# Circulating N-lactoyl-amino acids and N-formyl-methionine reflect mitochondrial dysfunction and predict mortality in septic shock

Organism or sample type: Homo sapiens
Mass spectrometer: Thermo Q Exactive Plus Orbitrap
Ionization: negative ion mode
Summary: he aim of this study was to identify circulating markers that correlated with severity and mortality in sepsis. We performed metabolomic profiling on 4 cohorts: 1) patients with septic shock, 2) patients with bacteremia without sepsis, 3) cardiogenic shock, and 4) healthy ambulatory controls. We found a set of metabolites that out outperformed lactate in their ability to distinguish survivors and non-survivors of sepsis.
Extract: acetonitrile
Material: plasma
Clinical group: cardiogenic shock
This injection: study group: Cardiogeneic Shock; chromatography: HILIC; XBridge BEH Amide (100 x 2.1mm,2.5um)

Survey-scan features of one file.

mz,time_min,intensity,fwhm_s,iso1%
78.919,2.15,1.4e8,11,-
80.892,2.15,9.4e5,6,-
160.843,2.17,1.5e7,9,-
177.870,2.17,9.8e6,14,-
158.845,2.17,8.0e6,14,-
175.872,2.17,4.8e6,14,-
80.915,2.17,1.4e6,13,-
162.841,2.19,7.9e6,14,-
179.868,2.19,4.8e6,14,-
274.823,2.19,2.0e6,12,-
276.821,2.19,1.9e6,12,-
80.941,2.19,1.1e6,11,-
78.943,2.19,9.4e5,11,-
574.252,2.21,3.3e6,16,29
121.030,2.21,1.0e6,21,8
101.025,2.21,9.7e5,6,-
80.917,2.23,1.6e8,15,-
182.825,2.23,9.9e6,18,-
180.827,2.23,5.0e6,12,-
184.823,2.23,4.7e6,18,-
140.919,2.23,3.9e6,20,-
218.896,2.23,1.0e6,19,-
598.252,2.23,9.4e5,18,32
211.048,2.25,8.7e5,14,11
582.379,2.29,1.3e6,31,-
580.363,2.29,1.3e6,31,-
194.997,2.29,7.9e5,12,-
180.842,2.32,1.5e6,30,-
554.347,2.34,8.0e6,27,29
578.347,2.34,2.1e6,30,29
101.025,2.34,2.0e6,13,4
101.061,2.34,1.6e6,63,-
537.332,2.34,1.3e6,26,29
107.051,2.34,9.2e5,13,-
131.071,2.38,2.5e6,17,7
129.019,2.38,1.5e6,17,6
174.056,2.40,1.2e6,16,11
276.994,2.40,8.2e5,12,8
130.066,2.43,9.2e5,16,-
78.919,2.51,2.4e7,6,-
85.005,2.51,1.1e6,56,-
476.279,2.53,8.1e5,27,23
87.009,2.55,1.1e6,4,-
78.919,2.57,2.7e7,10,-
165.042,2.57,2.7e6,9,6
115.040,2.57,1.8e6,15,5
80.917,2.59,3.0e7,11,-
94.981,2.59,2.0e6,11,-
172.958,2.59,1.1e6,10,-
448.308,2.63,3.3e6,17,29
197.068,2.63,1.8e6,11,7
116.929,2.63,9.0e5,31,-
90.019,2.66,2.2e7,20,-
87.009,2.70,2.7e7,17,3
117.056,2.72,1.5e7,24,6
221.067,2.78,8.9e5,17,-
87.009,2.93,1.5e7,9,-
83.025,2.97,9.1e5,54,-
141.017,3.06,3.1e6,57,5
92.928,3.14,3.1e6,4,-
94.925,3.14,2.2e6,4,-
186.056,3.16,2.2e6,11,12
142.066,3.16,1.2e6,12,9
322.989,3.16,9.5e5,8,10
135.031,3.18,4.7e6,7,6
129.019,3.18,1.5e6,7,7
197.068,3.18,1.1e6,9,8
279.039,3.20,5.2e7,8,10
92.928,3.20,6.2e6,7,-
243.063,3.20,5.4e6,8,10
238.049,3.20,2.2e6,8,8
191.020,3.20,1.7e6,12,7
111.020,3.20,9.5e5,8,5
263.064,3.20,9.3e5,12,-
134.895,3.22,3.0e6,15,-
177.023,3.22,1.5e6,12,7
96.970,3.22,9.6e5,11,-
214.028,3.22,9.4e5,9,14
136.892,3.22,8.6e5,17,-
178.051,3.24,3.3e7,11,10
94.925,3.24,4.3e6,21,-
448.307,3.24,1.5e6,11,28
134.061,3.24,1.0e6,9,7
279.099,3.24,8.9e5,12,16
112.052,3.26,2.5e7,11,5
239.093,3.26,1.0e6,12,13
148.029,3.28,1.0e7,9,4
181.051,3.28,9.3e6,13,10
92.928,3.30,5.8e6,22,-
164.058,3.32,7.9e5,8,6
89.025,3.36,1.1e6,12,-
198.955,3.36,7.9e5,27,-
281.055,3.40,5.5e6,9,9
157.037,3.46,3.2e6,10,5
89.025,3.46,2.7e6,9,-
92.035,3.59,1.7e6,10,-
263.629,3.65,1.4e6,7,31
103.040,3.65,1.4e6,10,-
528.264,3.65,9.9e5,6,29
263.104,3.67,1.9e7,6,14
197.068,3.67,4.9e6,11,8
168.030,3.67,4.4e6,6,8
85.005,3.67,1.1e6,90,-
145.062,3.67,8.6e5,6,-
102.020,3.70,2.8e6,11,6
106.059,3.70,2.8e6,4,-
117.019,3.70,1.1e6,10,6
160.842,3.72,1.8e7,5,-
162.839,3.72,1.7e7,5,-
164.836,3.72,5.4e6,5,-
197.808,3.72,3.3e6,5,-
92.035,3.72,3.2e6,14,-
195.811,3.72,2.5e6,5,-
75.009,3.72,2.4e6,17,3
199.805,3.72,1.5e6,5,-
129.019,3.72,1.4e6,6,6
158.847,3.72,1.1e6,7,-
116.035,3.72,8.6e5,12,10
132.868,3.72,8.3e5,5,-
103.040,3.74,1.9e7,5,4
124.991,3.74,1.4e7,5,2
89.025,3.74,7.8e6,12,-
94.925,3.74,3.7e6,5,-
101.025,3.74,3.4e6,6,4
218.092,3.74,2.7e6,5,-
167.046,3.74,2.0e6,6,8
255.233,3.74,1.6e6,25,17
221.111,3.74,1.4e6,5,-
215.074,3.74,1.3e6,5,-
224.057,3.74,1.2e6,5,11
107.062,3.74,8.7e5,5,15
115.040,3.76,9.3e5,7,7
194.046,3.78,6.9e6,6,-
345.156,3.80,2.2e6,6,18
216.982,3.80,2.1e6,6,8
446.183,3.80,1.4e6,6,23
464.302,3.80,8.9e5,9,27
232.976,3.80,8.3e5,6,-
225.025,3.82,2.8e6,9,3
101.061,3.82,1.1e6,64,7
208.935,3.84,9.6e5,9,-
92.928,3.86,9.2e6,13,-
94.925,3.86,6.5e6,9,-
134.895,3.86,6.2e6,21,-
195.053,3.86,3.8e6,6,7
136.892,3.86,1.9e6,14,-
246.992,3.86,1.3e6,8,9
96.922,3.86,1.1e6,15,-
194.906,3.86,8.0e5,16,-
116.929,3.86,7.8e5,40,-
269.067,3.88,3.6e6,5,14
511.292,3.88,1.1e6,5,29
315.042,3.88,8.7e5,13,11
201.054,3.90,4.4e6,9,8
269.051,3.90,1.5e6,6,-
165.077,3.90,1.2e6,9,-
117.056,3.90,1.2e6,6,-
225.063,3.92,2.5e7,6,9
231.064,3.94,9.0e5,8,8
211.048,3.94,8.5e5,6,-
129.020,3.94,7.8e5,8,-
160.062,3.97,9.2e5,5,-
232.976,3.99,9.8e5,6,9
300.040,4.01,1.5e6,6,8
197.808,4.05,7.0e6,5,2
195.811,4.05,5.4e6,5,-
160.842,4.05,4.6e6,5,-
162.839,4.05,4.5e6,6,-
82.954,4.05,2.6e6,15,-
136.892,4.05,1.7e6,19,-
111.020,4.05,1.6e6,5,-
155.010,4.05,1.5e6,5,8
164.836,4.05,1.4e6,6,-
84.951,4.05,8.8e5,15,-
203.083,4.07,3.1e7,7,12
261.042,4.07,1.9e6,7,13
239.060,4.07,8.9e5,6,14
92.035,4.09,2.9e8,7,0
164.072,4.09,2.7e7,4,14
89.025,4.11,3.3e8,6,3
190.052,4.11,2.9e7,7,4
193.062,4.11,1.6e7,7,-
187.042,4.11,1.3e7,7,7
192.066,4.11,3.9e6,7,-
264.089,4.11,3.1e6,7,7
186.046,4.11,2.9e6,7,9
261.079,4.11,2.6e6,7,11
224.023,4.11,1.4e6,6,-
90.019,4.11,1.3e6,7,-
182.066,4.11,9.6e5,6,-
260.083,4.11,8.4e5,7,-
263.093,4.11,8.4e5,7,-
92.035,4.13,4.0e8,7,0
164.072,4.13,4.1e7,5,9
199.038,4.13,1.2e7,9,7
223.083,4.13,8.0e6,7,8
189.056,4.13,6.9e6,7,-
215.033,4.13,4.8e6,9,8
163.061,4.13,1.7e6,7,15
87.009,4.13,1.4e6,9,-
